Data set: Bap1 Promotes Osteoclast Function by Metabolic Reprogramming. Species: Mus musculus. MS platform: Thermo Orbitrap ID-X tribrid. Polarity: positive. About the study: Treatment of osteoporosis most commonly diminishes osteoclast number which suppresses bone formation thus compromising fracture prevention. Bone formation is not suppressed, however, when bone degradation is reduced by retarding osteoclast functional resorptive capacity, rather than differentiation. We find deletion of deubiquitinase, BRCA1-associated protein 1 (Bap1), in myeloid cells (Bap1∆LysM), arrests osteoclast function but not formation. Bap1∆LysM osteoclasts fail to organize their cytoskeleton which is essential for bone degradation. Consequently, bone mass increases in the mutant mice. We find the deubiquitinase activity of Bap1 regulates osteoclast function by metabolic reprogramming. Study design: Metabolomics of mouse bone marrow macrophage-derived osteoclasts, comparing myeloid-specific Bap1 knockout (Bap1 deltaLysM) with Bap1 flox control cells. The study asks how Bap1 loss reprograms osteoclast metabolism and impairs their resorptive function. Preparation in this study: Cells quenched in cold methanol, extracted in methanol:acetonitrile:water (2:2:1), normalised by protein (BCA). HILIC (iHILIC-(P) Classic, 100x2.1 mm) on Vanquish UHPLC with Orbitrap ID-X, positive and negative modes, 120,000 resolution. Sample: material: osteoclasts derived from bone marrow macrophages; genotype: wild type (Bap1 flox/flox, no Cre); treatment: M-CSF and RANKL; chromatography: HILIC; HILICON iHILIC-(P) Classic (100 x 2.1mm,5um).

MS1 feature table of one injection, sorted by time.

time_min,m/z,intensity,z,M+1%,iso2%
1.56,748.528,3.6e4,-,-,-
1.56,233.915,3.6e4,-,-,-
1.56,776.558,2.7e4,-,-,-
1.56,134.071,2.6e4,-,-,-
1.59,191.048,3.2e4,-,-,-
1.59,701.559,3.1e4,-,-,-
1.59,215.103,3.0e4,-,-,-
1.59,158.154,1.2e4,-,-,-
1.61,120.066,1.6e5,-,-,-
1.61,94.065,1.4e5,-,-,-
1.61,262.238,6.2e4,-,-,-
1.61,118.065,5.5e4,-,-,-
1.61,102.055,4.2e4,-,-,-
1.61,332.201,2.9e4,-,-,-
1.61,138.066,2.7e4,-,-,-
1.61,299.095,2.2e4,-,-,-
1.61,352.233,2.2e4,-,-,-
1.64,167.082,7.1e4,-,-,-
1.64,139.095,1.7e4,-,-,-
1.64,177.087,1.7e4,-,-,-
1.67,144.066,1.2e5,-,-,-
1.67,429.174,6.3e4,-,-,-
1.67,180.033,4.7e4,-,-,-
1.67,124.076,4.0e4,-,-,-
1.67,107.060,2.2e4,-,-,-
1.67,290.160,2.2e4,-,-,-
1.67,448.218,1.4e4,-,-,-
1.70,793.556,1.7e4,-,-,-
1.70,527.282,1.6e4,-,-,-
1.73,171.076,7.5e4,-,-,-
1.73,148.097,7.0e4,-,-,-
1.73,147.076,6.3e4,-,-,-
1.73,361.154,5.8e4,-,-,-
1.73,91.054,3.6e4,-,-,-
1.73,88.112,2.9e4,-,-,-
1.73,759.367,2.7e4,-,-,-
1.73,407.213,2.6e4,-,-,-
1.73,196.133,2.4e4,-,-,-
1.73,483.228,2.3e4,-,-,-
1.73,146.081,2.3e4,-,-,-
